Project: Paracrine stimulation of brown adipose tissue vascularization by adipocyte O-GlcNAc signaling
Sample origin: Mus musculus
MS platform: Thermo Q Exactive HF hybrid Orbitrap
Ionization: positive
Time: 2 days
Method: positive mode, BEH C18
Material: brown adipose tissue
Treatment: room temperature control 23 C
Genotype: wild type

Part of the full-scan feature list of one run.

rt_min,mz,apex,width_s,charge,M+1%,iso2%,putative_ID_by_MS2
11.77,87.081,4.9e7,3,-,-,-,
11.78,84.960,1.4e7,6,-,-,-,
11.81,161.012,5.5e6,72,-,-,-,
11.82,75.044,1.2e7,5,-,-,-,
11.83,116.986,1.3e7,5,-,-,-,
11.84,87.081,5.0e7,3,-,-,-,
11.85,84.960,1.4e7,5,-,-,-,
11.86,87.081,5.1e7,2,-,-,-,
11.86,75.044,1.3e7,5,-,-,-,
11.87,87.081,5.0e7,3,-,-,-,
11.87,229.141,1.6e7,2,-,-,-,
11.87,101.096,1.4e7,5,-,-,-,
11.89,161.012,5.3e6,20,-,-,-,
11.91,75.044,1.2e7,2,-,-,-,
11.92,84.960,1.4e7,4,-,-,-,
11.93,229.141,1.8e7,5,1,11,-,
11.93,116.986,1.6e7,9,-,-,-,
11.94,87.081,5.2e7,6,-,-,-,
11.94,73.065,3.0e7,7,-,-,-,
11.94,75.044,1.3e7,10,-,-,-,
11.95,131.962,5.2e6,3,-,-,-,
11.97,84.960,1.3e7,3,-,-,-,
12.00,101.096,1.5e7,7,-,-,-,
12.02,87.081,5.1e7,5,-,-,-,
12.02,101.096,1.3e7,3,-,-,-,
12.07,84.960,1.5e7,6,-,-,-,
12.10,73.065,3.0e7,8,-,-,-,
12.10,116.986,1.6e7,11,-,-,-,
12.10,75.044,1.3e7,3,-,-,-,
12.10,131.962,5.3e6,13,-,-,-,
12.10,133.035,5.0e6,7,-,-,-,
12.12,84.960,1.4e7,4,-,-,-,
12.12,150.113,6.8e6,7,-,-,-,
12.12,101.096,1.3e7,5,-,-,-,
12.12,75.044,1.2e7,3,-,-,-,
12.13,87.081,5.2e7,6,-,-,-,
12.14,101.096,1.4e7,4,-,-,-,
12.16,73.065,2.8e7,2,-,-,-,
12.19,101.096,1.3e7,3,-,-,-,
12.19,786.601,6.3e6,5,1,48,13,PC 36:2; C44H84NO8P [M+H]+
12.21,73.065,3.0e7,5,-,-,-,
12.21,75.044,1.3e7,7,-,-,-,
12.22,87.081,5.1e7,12,-,-,-,
12.22,229.141,1.7e7,9,-,-,-,
12.22,84.960,1.4e7,3,-,-,-,
12.24,84.960,1.4e7,3,-,-,-,
12.26,84.960,1.4e7,2,-,-,-,
12.29,84.960,1.5e7,3,-,-,-,
12.32,73.065,2.9e7,3,-,-,-,
12.33,150.113,7.0e6,27,-,-,-,
12.33,134.118,5.7e6,51,-,-,-,
12.34,87.081,4.6e7,2,-,-,-,
12.37,84.960,1.4e7,2,-,-,-,
12.38,229.141,1.7e7,14,-,-,-,
12.39,84.960,1.5e7,8,-,-,-,
12.41,87.081,5.1e7,6,-,-,-,
12.41,73.065,3.0e7,5,-,-,-,
12.41,116.986,1.5e7,12,-,-,-,
12.41,101.096,1.4e7,5,-,-,-,
12.41,75.044,1.3e7,4,-,-,-,
12.45,73.065,2.9e7,2,-,-,-,
12.46,75.044,1.3e7,4,-,-,-,
12.47,73.065,3.0e7,4,-,-,-,
12.48,75.044,1.2e7,3,-,-,-,
12.52,73.065,2.8e7,2,-,-,-,
12.53,87.081,5.0e7,10,-,-,-,
12.53,84.960,1.4e7,4,-,-,-,
12.56,84.960,1.6e7,3,-,-,-,
12.56,131.962,7.0e6,23,-,-,-,
12.57,84.960,2.3e7,2,-,-,-,
12.57,101.009,8.6e6,15,-,-,-,
12.57,133.035,6.9e6,13,1,4,-,
12.58,73.065,3.0e7,10,-,-,-,
12.59,116.986,7.1e7,2,-,-,-,
12.59,177.007,8.5e6,2,-,-,-,
12.59,125.986,7.3e6,2,-,-,-,
12.59,144.981,6.5e6,2,-,-,-,
12.60,101.009,9.9e6,5,1,13,15,
12.60,102.970,7.5e6,3,-,-,-,
12.60,99.935,5.8e6,7,-,-,-,
12.61,116.986,1.9e8,3,-,-,-,
12.61,84.960,1.7e8,2,1,1,1,
12.61,161.012,3.7e7,11,1,4,1,
12.61,131.962,3.3e7,6,1,2,4,
12.61,149.012,3.0e7,5,1,3,1,
12.61,134.997,1.7e7,4,1,2,-,
12.61,140.962,1.1e7,6,1,3,12,
12.61,177.007,1.0e7,8,-,-,-,
12.61,133.035,9.9e6,5,1,14,14,
12.61,163.988,8.6e6,5,1,3,5,
12.61,291.111,5.8e6,8,1,9,-,
12.62,84.960,1.8e8,2,1,1,1,
12.62,214.918,1.3e7,5,1,4,-,
12.62,230.890,1.2e7,5,1,4,-,
12.62,118.979,1.2e7,4,1,3,2,
12.62,125.986,1.1e7,5,1,3,-,
12.62,144.981,1.0e7,5,1,4,-,
12.62,182.903,6.4e6,4,-,-,-,
12.62,88.953,6.1e6,5,-,-,-,
12.62,229.893,5.6e6,5,-,-,-,
12.62,191.023,5.4e6,6,1,6,-,
12.62,88.969,5.3e6,22,-,-,-,
12.62,127.980,5.2e6,21,-,-,-,
12.63,84.960,1.7e8,2,1,1,1,
12.63,150.969,6.3e6,5,-,-,-,
12.64,116.986,1.5e8,4,1,3,-,
12.64,164.985,1.3e7,4,1,4,-,
12.65,166.985,1.5e7,4,-,-,-,
12.65,173.985,6.8e6,12,-,-,-,
12.65,182.903,6.3e6,5,-,-,-,
12.65,97.969,6.0e6,20,-,-,-,
12.66,84.960,1.5e8,4,-,-,-,
12.66,132.958,4.5e7,5,-,-,-,
12.66,141.959,3.3e7,5,-,-,-,
12.66,175.986,9.3e6,12,-,-,-,
12.66,120.979,8.2e6,5,-,-,-,
12.66,98.961,8.2e6,7,-,-,-,
12.66,168.981,5.5e6,16,-,-,-,
12.66,134.959,2.0e7,5,1,2,39,
12.66,143.959,1.7e7,4,1,4,41,
12.67,130.988,7.1e6,16,-,-,-,
12.68,129.030,2.2e7,8,-,-,-,
12.68,134.959,1.9e7,3,1,3,42,
12.69,143.959,1.7e7,6,1,4,40,
12.69,159.982,5.0e6,16,-,-,-,
12.70,87.081,4.8e7,3,-,-,-,
12.70,129.030,2.1e7,3,-,-,-,
12.70,106.964,5.3e6,17,-,-,-,
12.73,120.980,5.4e6,11,-,-,-,
12.78,87.081,5.3e7,5,-,-,-,
12.78,84.960,3.1e7,4,-,-,-,
12.78,73.065,3.1e7,11,-,-,-,
12.78,75.044,1.3e7,14,-,-,-,
12.79,144.948,6.6e6,3,-,-,-,
12.80,129.030,2.2e7,5,-,-,-,
12.80,127.035,1.3e7,3,-,-,-,
12.80,176.985,8.7e6,13,-,-,-,
12.81,149.953,1.1e7,4,-,-,-,
12.81,141.050,1.0e7,3,-,-,-,
12.81,123.003,6.8e6,3,-,-,-,
12.81,155.030,5.8e6,3,-,-,-,
12.81,87.081,5.2e7,6,-,-,-,
12.81,150.969,5.8e6,19,-,-,-,
12.82,101.096,1.5e7,29,-,-,-,
12.83,140.953,2.3e7,5,-,-,-,
12.83,144.948,9.1e6,3,-,-,-,
12.84,127.035,3.3e7,3,1,2,-,
12.84,141.050,1.5e7,3,1,4,-,
12.84,123.003,1.3e7,3,-,-,-,
12.84,155.030,9.6e6,3,1,4,-,
12.85,143.959,1.3e7,7,-,-,-,
12.85,98.961,6.4e6,11,-,-,-,
12.85,145.955,5.3e6,8,-,-,-,
12.86,140.953,3.2e7,2,1,3,62,
12.86,84.960,3.0e7,6,-,-,-,
12.86,149.953,2.0e7,4,1,3,57,
12.86,144.948,1.3e7,2,-,-,-,
12.86,153.949,7.7e6,5,1,3,4,
12.86,172.979,6.4e6,7,-,-,-,
12.87,118.086,5.1e6,16,1,7,-,
12.88,84.960,3.0e7,3,-,-,-,
12.88,116.986,2.6e7,5,-,-,-,
12.88,139.055,1.1e7,5,1,3,-,
12.90,141.959,1.9e7,2,-,-,-,
12.90,125.039,1.1e7,6,1,2,1,
12.92,141.959,1.9e7,6,-,-,-,
12.92,149.998,1.6e7,3,1,4,1,
12.93,132.958,2.9e7,7,-,-,-,
12.93,104.964,1.0e7,4,1,1,-,
12.94,119.987,7.0e6,5,1,2,-,
12.95,168.008,1.3e7,6,1,3,1,
12.98,104.964,9.6e6,4,1,2,-,
12.98,163.977,4.8e7,4,1,4,1,
12.98,181.987,6.5e6,4,-,-,-,
13.03,149.961,9.5e6,6,1,2,-,
13.04,131.951,6.7e6,6,1,2,-,
13.10,132.958,7.3e6,11,-,-,-,
13.17,141.959,1.0e7,12,-,-,-,
13.33,149.961,6.4e6,8,-,-,-,
13.35,149.961,6.1e6,2,-,-,-,
13.46,141.959,7.2e6,2,-,-,-,
13.46,149.961,5.8e6,5,-,-,-,
13.53,172.977,1.4e7,30,-,-,-,
13.55,149.961,5.2e6,18,-,-,-,
13.65,141.959,8.1e6,3,-,-,-,
13.67,172.977,1.7e7,72,-,-,-,
13.67,141.959,8.1e6,11,-,-,-,
13.72,141.959,7.0e6,4,-,-,-,
13.80,141.959,8.0e6,2,-,-,-,
13.96,141.959,7.1e6,4,-,-,-,
14.63,141.959,5.9e6,3,-,-,-,
14.86,141.959,6.4e6,6,-,-,-,
14.95,141.959,5.5e6,3,-,-,-,
